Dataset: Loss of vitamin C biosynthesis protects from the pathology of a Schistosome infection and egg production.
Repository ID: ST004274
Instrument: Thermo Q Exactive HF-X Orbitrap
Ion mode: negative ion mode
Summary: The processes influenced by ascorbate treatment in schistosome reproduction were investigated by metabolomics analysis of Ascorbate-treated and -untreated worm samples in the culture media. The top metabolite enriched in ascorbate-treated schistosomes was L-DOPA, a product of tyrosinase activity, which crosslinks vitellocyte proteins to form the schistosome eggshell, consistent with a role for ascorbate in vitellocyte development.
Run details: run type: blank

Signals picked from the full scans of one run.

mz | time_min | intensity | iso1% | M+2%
233.924 | 7.92 | 1.0e5 | - | -
292.892 | 7.92 | 9.5e4 | - | -
283.192 | 7.92 | 9.1e4 | - | -
158.046 | 7.92 | 7.5e4 | - | -
247.990 | 7.92 | 7.2e4 | - | -
195.051 | 7.94 | 7.1e5 | - | -
444.172 | 7.94 | 5.7e5 | 16 | -
320.011 | 7.94 | 5.0e5 | - | -
375.019 | 7.94 | 2.1e5 | - | -
359.045 | 7.94 | 2.0e5 | - | -
353.037 | 7.94 | 1.8e5 | - | -
268.946 | 7.94 | 1.4e5 | - | -
272.087 | 7.94 | 1.1e5 | - | -
331.055 | 7.94 | 1.0e5 | - | -
218.986 | 7.94 | 9.2e4 | - | -
84.991 | 7.94 | 8.2e4 | - | -
390.993 | 7.94 | 8.2e4 | - | -
210.034 | 7.94 | 7.3e4 | - | -
163.991 | 7.94 | 7.2e4 | - | -
278.001 | 7.96 | 9.0e5 | - | -
146.042 | 7.96 | 3.3e5 | - | -
337.063 | 7.96 | 2.0e5 | - | -
74.026 | 7.96 | 1.6e5 | - | -
311.026 | 7.96 | 1.4e5 | - | -
300.040 | 7.96 | 1.3e5 | - | -
208.020 | 7.96 | 8.9e4 | - | -
137.044 | 7.96 | 7.1e4 | - | -
228.052 | 7.98 | 5.0e5 | - | -
214.049 | 7.98 | 3.3e5 | - | -
72.009 | 7.98 | 2.8e5 | - | -
273.071 | 7.98 | 2.0e5 | - | -
397.988 | 7.98 | 1.3e5 | - | -
295.053 | 7.98 | 1.2e5 | - | -
257.925 | 7.98 | 7.2e4 | - | -
255.019 | 7.98 | 7.1e4 | - | -
231.060 | 8.00 | 4.7e5 | - | -
161.994 | 8.00 | 1.9e5 | - | -
283.257 | 8.00 | 1.3e5 | - | -
285.986 | 8.00 | 1.1e5 | - | -
189.077 | 8.00 | 9.0e4 | - | -
